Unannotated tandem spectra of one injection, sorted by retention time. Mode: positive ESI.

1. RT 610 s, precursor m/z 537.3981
207.034(7); 214.117(8); 223.063(5); 224.065(5); 225.043(15); 226.047(12); 285.007(21); 286.012(12); 299.060(9); 355.072(6); 356.067(9); 363.171(6); 371.106(8); 372.095(8); 482.138(8); 534.331(8); 535.315(12); 537.395(100)

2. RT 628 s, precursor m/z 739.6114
144.099(5); 182.043(4); 235.247(4); 361.260(3); 380.264(5); 381.209(3); 381.299(100); 382.200(4); 382.301(20); 383.292(5); 391.267(3); 397.276(4); 488.432(4); 502.449(10); 503.446(8); 736.586(7); 736.623(5); 737.444(4)

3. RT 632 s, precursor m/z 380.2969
95.100(6); 121.101(7); 135.116(8); 139.167(6); 149.134(10); 161.131(6); 163.145(8); 185.130(5); 189.166(8); 259.243(5); 279.228(6); 338.251(6); 339.233(6); 365.842(6); 378.309(7); 380.295(100)

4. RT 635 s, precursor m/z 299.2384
105.068(13); 128.063(10); 129.067(12); 143.085(16); 145.068(9); 145.101(21); 147.117(8); 156.092(10); 157.101(14); 159.115(17); 171.116(19); 173.131(16); 185.135(13); 187.149(11); 189.127(8); 297.218(15); 297.253(18); 299.236(100)

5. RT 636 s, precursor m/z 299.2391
119.085(18); 131.084(24); 141.072(15); 145.100(29); 157.100(28); 159.115(27); 161.097(33); 171.119(25); 173.133(17); 183.120(29); 185.133(26); 187.150(26); 201.135(15); 225.162(14); 281.227(20); 297.216(34); 297.255(19); 299.238(100)

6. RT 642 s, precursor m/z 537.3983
129.055(7); 190.997(5); 223.115(7); 282.278(6); 294.130(6); 339.138(8); 420.244(9); 535.265(8); 535.316(22); 537.393(100)

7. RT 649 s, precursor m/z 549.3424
161.059(16); 179.070(14); 183.066(9); 185.083(9); 205.165(10); 207.064(20); 223.090(5); 225.074(15); 235.094(6); 264.273(5); 321.125(6); 376.187(5); 377.197(6); 437.215(17); 489.317(12); 490.324(8); 534.526(5); 549.340(100)

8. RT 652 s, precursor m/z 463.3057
121.087(8); 197.191(6); 203.110(9); 245.186(7); 270.111(8); 333.074(8); 420.305(6); 424.292(8); 460.392(9); 461.398(15); 463.303(100)

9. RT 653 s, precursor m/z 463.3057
102.069(7); 105.070(6); 157.059(5); 159.119(7); 195.112(6); 201.057(6); 216.191(6); 271.073(6); 288.253(6); 295.120(6); 340.150(6); 351.176(17); 361.310(6); 367.205(6); 443.345(5); 460.259(6); 460.394(7); 463.303(100)

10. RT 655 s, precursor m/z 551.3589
121.101(9); 139.074(24); 167.071(24); 183.062(9); 185.082(28); 186.084(7); 207.069(9); 225.074(23); 265.069(7); 266.138(8); 278.285(9); 305.175(8); 325.091(11); 439.230(14); 489.321(10); 490.314(7); 549.340(100); 551.354(92)

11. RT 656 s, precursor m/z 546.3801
137.058(6); 165.060(7); 179.068(11); 230.164(8); 281.137(9); 377.190(5); 432.239(8); 434.255(7); 436.038(8); 489.318(7); 543.357(7); 543.391(7); 544.368(16); 544.461(11); 544.536(5); 546.376(100)

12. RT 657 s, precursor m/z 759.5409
130.049(13); 134.044(26); 151.045(11); 165.167(11); 180.031(15); 184.071(21); 198.041(23); 215.065(18); 216.055(13); 265.215(19); 266.249(11); 282.238(17); 298.260(12); 362.233(16); 380.238(12); 407.269(17); 408.242(13); 759.535(100)

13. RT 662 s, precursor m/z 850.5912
203.105(8); 238.251(39); 256.263(15); 274.274(12); 286.273(22); 381.290(9); 506.486(22); 507.490(8); 524.502(100); 525.510(51); 526.503(8); 542.514(59); 543.516(27); 544.525(9); 718.542(62); 719.556(30); 720.551(12); 850.602(9)

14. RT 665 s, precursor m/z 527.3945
165.058(9); 279.205(8); 311.300(6); 395.216(8); 469.248(14); 525.224(6); 525.307(20); 525.403(9); 527.392(100)

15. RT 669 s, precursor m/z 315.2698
105.069(10); 131.089(14); 133.103(14); 145.101(31); 156.092(17); 157.099(17); 159.117(33); 161.097(10); 173.128(16); 183.116(10); 185.138(11); 227.178(13); 229.160(14); 229.194(15); 243.214(13); 313.251(86); 313.284(35); 315.268(100)

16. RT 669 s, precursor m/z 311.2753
131.085(47); 143.088(44); 144.093(30); 145.099(47); 156.149(20); 159.117(67); 160.119(31); 173.132(81); 201.131(20); 215.180(26); 235.152(20); 243.209(24); 257.227(28); 269.218(33); 285.260(19); 309.131(25); 309.228(48); 311.273(100)

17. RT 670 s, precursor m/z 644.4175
204.060(13); 205.088(16); 207.137(14); 223.094(24); 234.148(17); 262.145(27); 275.149(14); 280.153(27); 338.163(13); 353.232(13); 391.206(13); 472.272(21); 534.293(14); 584.392(33); 585.395(14); 586.404(20); 641.454(19); 644.414(100)

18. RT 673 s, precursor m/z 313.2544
131.085(25); 133.067(14); 143.086(25); 144.089(12); 145.099(45); 157.098(18); 159.115(28); 161.095(15); 171.113(27); 173.133(25); 174.140(15); 185.132(21); 187.145(17); 229.196(15); 243.210(16); 273.160(14); 311.268(13); 313.253(100)

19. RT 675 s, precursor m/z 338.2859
134.096(60); 143.089(4); 145.100(9); 155.083(7); 157.100(5); 173.130(6); 193.106(5); 199.151(5); 211.146(5); 213.165(4); 225.169(4); 226.161(4); 252.181(5); 256.262(20); 266.190(10); 267.198(9); 336.273(8); 338.283(100)

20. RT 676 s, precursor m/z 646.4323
159.080(6); 188.145(8); 189.124(5); 207.140(6); 216.099(6); 216.133(6); 217.128(5); 234.149(8); 244.128(5); 262.142(17); 280.154(5); 414.261(7); 474.282(12); 584.394(5); 586.408(11); 587.412(11); 644.404(11); 646.428(100)

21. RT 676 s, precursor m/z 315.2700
105.069(9); 119.084(10); 131.082(10); 144.087(10); 145.104(13); 155.081(11); 159.116(10); 171.114(9); 173.135(26); 187.113(8); 187.150(20); 189.161(9); 201.167(10); 215.136(9); 231.171(8); 313.254(30); 313.286(36); 315.267(100)

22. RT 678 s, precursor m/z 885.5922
475.198(12); 477.320(33); 478.321(16); 531.237(14); 547.268(16); 549.251(17); 559.229(11); 577.250(11); 591.258(31); 594.239(10); 606.291(14); 607.289(59); 608.289(43); 609.270(43); 610.275(24); 611.269(11); 883.587(9); 885.587(100)

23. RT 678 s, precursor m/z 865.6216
153.057(9); 171.068(7); 256.263(10); 356.199(8); 474.357(18); 477.318(100); 478.320(52); 479.334(15); 533.252(24); 538.522(35); 539.526(19); 556.526(14); 592.268(23); 593.277(42); 732.566(21); 733.563(10); 863.572(9); 865.620(38)

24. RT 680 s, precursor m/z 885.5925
331.061(8); 413.262(10); 491.301(8); 495.298(41); 496.308(12); 497.341(8); 547.274(21); 548.274(13); 549.251(23); 559.233(8); 591.253(19); 606.287(15); 607.293(53); 608.282(39); 609.267(43); 610.274(11); 611.284(8); 885.589(100)

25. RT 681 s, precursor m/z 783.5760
149.025(4); 157.187(4); 171.004(4); 301.140(12); 301.182(3); 302.149(4); 339.278(3); 391.284(12); 392.285(5); 393.298(95); 394.301(20); 394.358(3); 397.305(4); 413.217(3); 413.267(100); 414.269(45); 415.281(6); 524.501(5)

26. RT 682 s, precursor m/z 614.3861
233.008(11); 249.044(14); 251.034(13); 257.011(13); 265.053(11); 281.061(11); 291.088(11); 300.992(24); 319.009(13); 328.978(15); 337.029(17); 344.987(20); 346.989(11); 372.694(13); 419.241(13); 457.115(16); 571.233(11); 614.384(100)

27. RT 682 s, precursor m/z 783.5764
146.119(3); 171.003(4); 189.016(4); 252.143(3); 301.140(14); 302.145(8); 391.283(34); 392.285(11); 393.298(100); 394.298(23); 395.301(5); 397.340(3); 413.267(93); 414.271(31); 415.278(4); 524.499(4); 780.657(3); 781.668(6)

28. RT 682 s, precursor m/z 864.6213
301.145(8); 362.225(8); 391.283(8); 413.264(21); 414.273(7); 471.224(9); 472.341(9); 474.356(100); 475.355(40); 477.319(35); 478.321(12); 533.258(7); 538.523(27); 539.524(13); 556.531(14); 557.527(9); 732.564(24); 733.566(11)

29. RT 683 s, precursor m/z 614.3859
105.032(18); 149.022(23); 235.021(17); 249.040(14); 263.060(28); 301.001(16); 302.993(16); 319.015(17); 326.976(22); 337.027(22); 344.991(35); 372.189(14); 429.256(17); 457.116(21); 459.110(20); 559.314(14); 569.237(22); 614.383(100)

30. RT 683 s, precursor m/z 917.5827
126.041(9); 183.062(10); 203.113(10); 259.168(78); 260.175(13); 414.276(16); 525.245(17); 552.271(26); 565.254(21); 578.276(10); 579.262(33); 580.264(10); 606.245(11); 607.252(41); 608.258(16); 639.277(15); 915.608(18); 917.575(100)

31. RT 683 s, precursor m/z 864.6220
270.274(8); 413.267(24); 414.268(12); 472.338(13); 473.335(10); 474.355(100); 475.359(33); 477.320(58); 478.322(33); 479.337(8); 538.519(20); 539.525(14); 556.529(12); 557.533(10); 592.276(8); 593.277(14); 732.563(25); 733.574(17)

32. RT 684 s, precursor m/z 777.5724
184.074(6); 279.158(4); 301.140(12); 302.146(2); 369.297(2); 385.311(3); 389.342(3); 391.281(76); 392.285(16); 413.267(100); 414.270(22); 415.272(3); 774.501(2); 775.605(2); 777.570(15)

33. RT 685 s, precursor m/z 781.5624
279.156(4); 301.141(8); 302.143(3); 391.281(83); 392.284(22); 393.291(4); 413.266(100); 414.269(25); 415.274(4)

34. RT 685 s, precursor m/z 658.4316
143.097(7); 191.174(7); 219.137(16); 228.140(20); 246.148(12); 274.147(43); 292.154(14); 293.154(8); 310.161(9); 403.211(8); 426.259(12); 486.281(29); 487.281(7); 538.382(8); 539.393(8); 577.451(7); 598.407(17); 658.425(100)

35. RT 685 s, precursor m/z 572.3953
124.114(7); 174.129(10); 185.130(8); 193.117(8); 211.095(6); 220.128(10); 248.130(9); 249.134(11); 266.141(9); 310.156(7); 348.135(10); 400.250(8); 401.259(9); 414.268(6); 460.269(14); 513.365(7); 570.495(14); 572.390(100)

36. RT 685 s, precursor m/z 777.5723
184.072(3); 189.015(2); 279.158(4); 301.140(13); 302.144(2); 385.305(2); 391.282(83); 392.286(16); 413.266(100); 414.269(19); 777.570(7)

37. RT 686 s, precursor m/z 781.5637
171.006(2); 279.155(4); 301.142(14); 302.142(2); 391.282(76); 392.285(19); 393.288(2); 413.266(100); 414.270(24); 415.272(5)

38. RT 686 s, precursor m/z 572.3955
174.127(4); 175.116(3); 202.120(9); 203.128(6); 220.133(5); 221.135(3); 230.114(3); 248.126(14); 266.138(5); 288.123(13); 317.170(3); 400.246(12); 401.251(4); 460.271(8); 461.281(4); 512.374(13); 570.506(5); 572.391(100)

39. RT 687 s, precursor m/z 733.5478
119.086(6); 123.832(8); 236.148(7); 292.152(8); 321.309(8); 327.260(7); 338.345(7); 356.203(7); 391.283(21); 395.299(10); 395.340(6); 437.273(6); 492.473(9); 500.396(8); 730.460(6); 731.372(9); 731.485(14); 733.545(100)

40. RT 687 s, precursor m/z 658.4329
200.142(4); 219.141(3); 228.135(5); 246.150(11); 247.132(4); 256.136(5); 274.145(11); 275.146(3); 292.156(11); 374.158(4); 426.263(8); 486.283(13); 487.283(6); 538.387(3); 546.307(6); 598.407(11); 599.411(10); 658.429(100)

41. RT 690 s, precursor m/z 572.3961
175.112(3); 202.123(12); 203.124(3); 220.135(5); 230.118(3); 248.129(15); 249.132(3); 266.139(8); 288.122(6); 317.171(3); 348.139(5); 400.246(15); 401.247(3); 460.267(11); 461.270(5); 512.371(8); 513.374(4); 572.393(100)

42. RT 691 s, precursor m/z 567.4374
148.046(17); 174.128(26); 175.112(30); 202.123(72); 203.129(26); 220.132(33); 221.118(20); 230.117(29); 235.171(16); 248.128(81); 249.134(21); 266.139(100); 267.140(33); 317.171(17); 378.264(49); 441.662(16); 460.267(23); 552.370(16)

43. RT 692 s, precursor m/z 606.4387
47.909(8); 121.066(8); 190.126(13); 217.122(18); 217.148(8); 247.137(8); 258.146(32); 267.168(8); 276.160(32); 278.169(8); 294.164(11); 322.167(21); 337.186(10); 382.178(10); 435.292(9); 603.388(9); 603.457(8); 606.436(100)

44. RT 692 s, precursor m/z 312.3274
102.092(5); 119.087(5); 127.149(6); 131.088(14); 132.088(5); 133.101(6); 145.100(7); 158.114(6); 159.117(5); 171.115(4); 175.110(6); 187.153(5); 241.205(6); 281.116(7); 310.163(10); 310.254(12); 310.314(5); 312.326(100)

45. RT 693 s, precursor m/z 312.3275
105.069(7); 117.072(13); 119.084(7); 131.085(11); 145.101(6); 147.117(5); 157.101(9); 159.117(8); 161.129(5); 173.094(8); 174.106(6); 183.122(5); 184.110(5); 185.129(9); 254.101(7); 310.164(8); 310.253(13); 312.326(100)

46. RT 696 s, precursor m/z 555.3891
128.113(5); 146.129(7); 147.122(7); 149.130(7); 223.055(8); 237.114(5); 241.067(6); 307.196(8); 427.229(7); 535.448(8); 551.657(5); 552.360(4); 553.287(15); 553.344(7); 553.472(8); 555.389(100)

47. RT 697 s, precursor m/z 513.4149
146.116(6); 172.123(7); 173.132(5); 413.270(10); 414.285(7); 497.381(4); 510.289(4); 510.399(10); 510.505(27); 511.247(4); 511.365(39); 511.412(11); 511.502(8); 513.413(100)

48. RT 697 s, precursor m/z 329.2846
119.085(13); 129.068(13); 131.087(19); 145.101(25); 147.079(12); 159.088(13); 159.120(16); 160.120(13); 161.132(12); 173.133(22); 185.134(14); 187.114(13); 187.148(27); 215.182(13); 327.269(77); 327.302(58); 327.340(12); 329.285(100)

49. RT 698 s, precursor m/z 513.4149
143.015(5); 192.109(4); 209.131(4); 237.160(5); 246.169(5); 468.386(6); 509.816(3); 510.414(4); 510.506(9); 511.364(31); 511.509(14); 513.412(100)

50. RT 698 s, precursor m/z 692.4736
200.088(13); 228.133(9); 267.214(9); 274.162(7); 284.152(6); 302.173(8); 339.136(6); 386.210(7); 420.267(6); 468.220(6); 479.272(8); 520.340(14); 544.100(9); 580.369(7); 611.457(6); 633.461(8); 689.522(13); 692.471(100)

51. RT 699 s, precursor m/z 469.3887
171.128(3); 207.123(4); 213.074(3); 227.090(2); 233.195(4); 240.126(2); 343.332(4); 427.284(5); 428.262(3); 429.288(3); 431.292(4); 466.442(8); 467.192(3); 467.258(3); 467.306(7); 467.342(10); 467.447(6); 469.385(100)

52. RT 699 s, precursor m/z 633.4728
121.097(7); 155.072(12); 163.106(7); 223.144(16); 266.291(10); 269.151(8); 273.265(7); 326.236(8); 363.258(10); 381.193(7); 381.277(9); 413.225(10); 465.408(7); 507.335(8); 524.530(7); 577.456(23); 631.446(14); 633.467(100)

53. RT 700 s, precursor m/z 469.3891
148.113(3); 160.119(3); 195.176(3); 240.082(2); 343.336(2); 411.344(3); 427.269(3); 428.283(4); 431.298(7); 452.278(3); 466.333(2); 466.379(5); 466.441(6); 467.299(5); 467.333(7); 467.447(4); 469.386(100)

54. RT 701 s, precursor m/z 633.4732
156.074(5); 181.124(5); 223.144(3); 269.151(6); 272.259(3); 289.300(4); 311.298(6); 327.037(5); 335.267(8); 423.290(5); 465.333(5); 520.304(4); 577.453(14); 578.463(4); 618.614(5); 631.441(9); 631.476(11); 633.471(100)

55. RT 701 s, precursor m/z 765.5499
184.079(10); 219.103(11); 265.112(8); 283.122(15); 313.283(8); 467.220(8); 477.314(8); 500.391(15); 502.402(9); 502.466(9); 761.556(14); 762.502(10); 762.590(15); 763.451(30); 763.497(9); 763.552(11); 763.590(12); 765.543(100)

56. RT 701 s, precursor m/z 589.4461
158.088(8); 173.087(7); 186.092(6); 247.146(7); 304.155(5); 310.310(8); 311.261(6); 337.169(6); 375.211(6); 467.340(5); 479.250(5); 570.410(5); 572.474(5); 586.443(9); 586.536(8); 587.409(13); 587.532(8); 589.445(100)

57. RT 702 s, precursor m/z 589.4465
135.115(4); 156.069(5); 159.117(6); 165.055(6); 186.085(5); 193.045(5); 203.112(4); 207.109(9); 265.155(5); 269.119(7); 379.269(7); 463.303(10); 485.506(6); 575.520(6); 586.475(6); 586.532(14); 587.428(9); 589.442(100)

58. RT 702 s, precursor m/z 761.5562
180.030(25); 184.071(21); 195.126(19); 215.061(26); 229.191(25); 259.101(30); 265.215(21); 281.109(20); 283.121(25); 335.216(23); 373.309(22); 482.387(22); 509.339(20); 700.479(28); 743.539(20); 757.565(20); 758.488(22); 761.552(100)

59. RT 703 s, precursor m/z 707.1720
223.062(7); 224.064(6); 225.046(10); 225.067(6); 267.000(7); 355.072(9); 356.071(10); 358.067(7); 359.027(10); 372.103(12); 373.103(13); 374.103(7); 430.094(6); 431.084(7); 446.121(6); 447.122(17); 448.116(8); 707.171(100)

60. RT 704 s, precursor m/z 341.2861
131.084(12); 133.102(9); 143.084(15); 145.102(15); 157.100(10); 159.116(28); 169.101(13); 173.133(36); 185.134(12); 187.148(18); 199.147(9); 201.160(15); 241.196(21); 243.216(10); 258.235(9); 339.269(30); 339.303(36); 341.283(100)

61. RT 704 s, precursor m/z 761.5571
180.026(11); 184.076(12); 197.062(12); 198.039(12); 249.222(14); 265.117(12); 275.199(11); 300.290(19); 320.144(12); 328.252(22); 346.262(12); 362.235(24); 407.262(12); 426.250(14); 500.397(13); 743.538(16); 744.564(12); 761.548(100)

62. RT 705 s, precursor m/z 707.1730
149.045(9); 223.062(7); 227.032(7); 268.004(6); 281.047(9); 299.060(11); 301.061(6); 355.073(11); 356.074(8); 357.073(8); 361.030(9); 371.099(11); 372.100(20); 373.098(28); 431.088(7); 445.113(7); 447.118(14); 707.170(100)

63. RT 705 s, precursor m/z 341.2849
143.085(17); 145.101(33); 147.118(9); 155.085(10); 157.102(14); 159.117(20); 171.116(9); 173.132(19); 187.148(16); 199.145(18); 213.167(11); 229.190(9); 244.213(9); 283.241(9); 339.268(44); 339.298(34); 339.347(10); 341.286(100)

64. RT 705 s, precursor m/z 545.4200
98.987(8); 146.120(8); 240.143(8); 259.109(9); 283.142(5); 318.142(5); 333.160(6); 335.154(9); 348.713(9); 361.197(7); 419.269(16); 530.270(6); 542.466(8); 543.384(12); 543.474(9); 545.417(100)

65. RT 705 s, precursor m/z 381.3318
95.092(6); 121.074(7); 123.113(10); 149.135(6); 185.095(6); 192.143(6); 197.140(6); 199.133(6); 211.090(6); 224.115(7); 299.163(6); 321.223(6); 340.227(7); 363.308(9); 379.212(7); 379.247(7); 379.299(23); 381.331(100)

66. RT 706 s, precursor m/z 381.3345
151.146(7); 159.115(13); 183.170(8); 243.093(8); 243.138(5); 265.249(5); 266.191(7); 325.191(7); 339.262(6); 346.714(7); 363.300(6); 363.331(5); 365.281(6); 379.231(6); 379.299(32); 379.361(7); 381.331(100)

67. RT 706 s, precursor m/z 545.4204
128.147(6); 146.120(4); 155.070(5); 210.095(6); 226.265(5); 238.158(5); 293.140(8); 333.143(3); 339.281(4); 349.088(6); 366.210(4); 419.285(8); 439.033(5); 542.473(5); 543.314(5); 543.378(4); 543.460(7); 545.417(100)

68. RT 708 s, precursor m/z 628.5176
133.083(19); 146.119(20); 209.108(22); 281.229(24); 288.154(22); 359.213(28); 485.348(100); 486.345(25); 611.487(21); 625.552(18); 626.419(20); 628.513(78)

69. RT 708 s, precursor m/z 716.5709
135.080(33); 146.116(32); 165.090(29); 184.074(24); 291.239(30); 301.147(30); 350.207(34); 474.415(36); 549.334(24); 563.385(32); 573.399(35); 608.342(33); 699.599(39); 712.604(35); 713.644(37); 714.456(25); 714.521(31); 716.572(100)

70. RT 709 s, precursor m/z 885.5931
376.235(2); 469.307(2); 532.248(2); 536.249(2); 547.269(28); 548.273(12); 549.260(2); 591.257(6); 592.257(3); 606.284(22); 607.292(72); 608.292(32); 608.395(2); 609.283(8); 610.284(6); 630.450(2); 775.525(3); 885.590(100)

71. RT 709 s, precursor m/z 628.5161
122.096(23); 146.116(22); 199.091(31); 233.125(28); 312.170(32); 359.203(32); 458.296(34); 485.346(48); 486.337(19); 611.484(19); 612.494(23); 625.302(20); 626.552(20); 628.514(100)

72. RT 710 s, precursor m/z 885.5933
233.123(3); 344.254(3); 441.300(4); 465.322(3); 534.254(3); 547.269(36); 548.274(10); 549.259(7); 591.258(4); 606.285(32); 606.760(3); 607.290(78); 608.292(24); 609.289(15); 610.271(6); 775.526(3); 882.569(3); 885.590(100)

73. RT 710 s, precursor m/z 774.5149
249.116(9); 288.164(12); 295.119(14); 306.172(10); 317.156(10); 334.164(19); 337.125(8); 374.160(9); 391.200(8); 519.301(11); 602.366(9); 662.390(11); 712.480(10); 714.494(12); 715.498(12); 716.488(9); 772.493(45); 774.512(100)

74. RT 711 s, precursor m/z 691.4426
189.099(8); 205.089(13); 223.099(6); 233.084(7); 251.092(37); 252.095(12); 269.104(7); 325.167(7); 334.165(6); 407.165(12); 519.293(9); 571.396(6); 579.312(10); 631.415(9); 632.423(10); 688.488(13); 689.512(13); 691.441(100)

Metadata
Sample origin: Cyanobacteria
Mass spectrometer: maXis
Preparation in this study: Crude extracts of field-collected cyanobacteria analysed by LC-MS/MS on a Bruker maXis instrument.
Sample: material: field-collected marine cyanobacteria crude extract; method: maXis LC-MS/MS
Study: Marine Cyanobacteria of Panamanian and Red Sea Origin
Keywords: cyanobacteria
Accession: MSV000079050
